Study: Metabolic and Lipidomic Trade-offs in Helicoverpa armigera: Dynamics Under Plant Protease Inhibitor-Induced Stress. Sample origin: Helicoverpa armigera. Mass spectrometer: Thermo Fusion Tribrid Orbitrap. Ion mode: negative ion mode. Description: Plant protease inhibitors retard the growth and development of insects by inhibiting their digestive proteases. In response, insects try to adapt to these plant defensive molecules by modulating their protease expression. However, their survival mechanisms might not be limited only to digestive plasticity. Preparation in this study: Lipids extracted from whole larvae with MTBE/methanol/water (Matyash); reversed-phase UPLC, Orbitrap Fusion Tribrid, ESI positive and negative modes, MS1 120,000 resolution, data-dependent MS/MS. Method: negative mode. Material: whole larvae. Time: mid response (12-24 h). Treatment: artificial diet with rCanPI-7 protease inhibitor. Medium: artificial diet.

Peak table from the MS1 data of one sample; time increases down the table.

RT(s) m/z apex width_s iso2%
1005 378.2775 1.3e4 91 -
1005 596.8417 1.3e4 84 -
1005 633.1148 1.2e4 102 -
1005 587.8286 1.1e4 82 -
1005 393.8946 9.5e3 97 -
1007 696.7851 5.2e4 91 -
1007 491.3607 2.5e4 107 -
1007 513.8827 1.5e4 116 -
1007 775.8047 1.1e4 95 -
1007 362.1674 1.1e4 100 -
1007 750.8959 9.8e3 86 -
1007 582.8832 9.1e3 27 -
1007 486.9213 8.9e3 55 -
1009 916.7037 2.1e4 45 -
1009 1112.7423 1.7e4 93 -
1009 436.8601 1.4e4 109 -
1009 720.7913 1.1e4 89 -
1009 787.3134 1.1e4 23 -
1009 584.8157 1.1e4 91 -
1011 490.8250 3.4e4 107 -
1011 807.7974 1.7e4 74 -
1011 672.8212 1.1e4 59 -
1011 1104.7108 1.0e4 81 -
1012 773.8059 2.5e4 90 -
1012 530.9475 1.6e4 132 -
1012 827.5654 9.8e3 108 -
1014 943.7721 1.8e4 74 -
1014 690.3466 1.1e4 43 -
1016 799.8248 2.0e4 82 -
1016 582.5314 1.8e4 86 -
1016 478.9458 1.5e4 121 -
1016 519.8410 9.2e3 71 -
1018 546.9339 1.6e4 100 -
1018 738.8114 1.6e4 75 -
1018 682.9090 1.4e4 108 -
1018 719.3253 9.8e3 65 -
1018 876.8231 9.7e3 61 -
1018 855.3009 9.4e3 18 -
1019 637.8318 2.3e4 95 -
1019 944.7715 1.1e4 38 -
1019 844.7864 9.2e3 41 -
1021 675.8378 3.4e4 77 -
1021 599.5311 1.5e4 68 -
1021 652.8033 1.4e4 95 -
1021 826.3212 1.1e4 20 -
1021 255.9223 1.0e4 86 -
1021 700.9131 1.0e4 80 -
1021 889.2944 9.7e3 32 -
1021 847.8057 9.6e3 25 -
1023 739.8095 2.3e4 74 -
1023 909.7804 2.1e4 75 -
1023 670.8235 1.4e4 72 -
1023 666.8078 1.2e4 45 -
1025 867.8127 1.6e4 93 -
1025 360.9750 1.2e4 135 -
1025 602.8356 1.1e4 25 -
1025 972.7513 9.4e3 54 -
1025 1147.7352 9.2e3 23 -
1027 723.8046 9.4e3 13 -
1028 757.3347 1.4e4 61 -
1028 1113.7418 1.3e4 59 -
1028 368.8725 1.2e4 96 -
1028 657.3893 1.0e4 18 -
1028 255.1608 9.9e3 9 -
1030 841.7929 2.4e4 77 -
1030 614.9214 1.4e4 97 -
1030 1036.7233 1.3e4 84 -
1030 664.8293 1.2e4 104 -
1030 603.8341 1.1e4 73 -
1030 733.8340 1.0e4 72 -
1030 663.4352 1.0e4 32 -
1030 843.7922 9.7e3 82 -
1032 333.9388 5.2e4 125 -
1032 527.8728 4.0e4 109 -
1032 809.8538 1.9e4 106 -
1032 1011.7593 1.4e4 81 -
1032 566.9022 9.8e3 43 -
1032 854.3023 9.0e3 27 -
1034 731.8366 2.5e4 99 -
1034 1044.7551 2.4e4 97 73
1034 318.9479 1.8e4 79 -
1034 1079.7471 1.3e4 66 -
1034 574.8549 1.2e4 50 -
1034 779.8162 1.0e4 7 -
1034 701.1028 1.0e4 91 -
1034 1146.7355 1.0e4 18 -
1034 430.9262 9.8e3 102 -
1034 962.2962 9.6e3 18 -
1034 723.5373 9.4e3 48 -
1036 607.8500 2.2e4 74 -
1036 682.3528 9.7e3 20 -
1037 401.9264 5.7e4 124 -
1037 740.8091 1.5e4 70 -
1037 672.8796 1.2e4 20 -
1037 904.7640 1.2e4 66 -
1037 571.8420 1.0e4 102 -
1039 705.8186 2.7e4 93 -
1039 666.9231 1.6e4 111 -
1039 995.2903 1.0e4 27 -
1041 469.9140 7.0e4 126 -
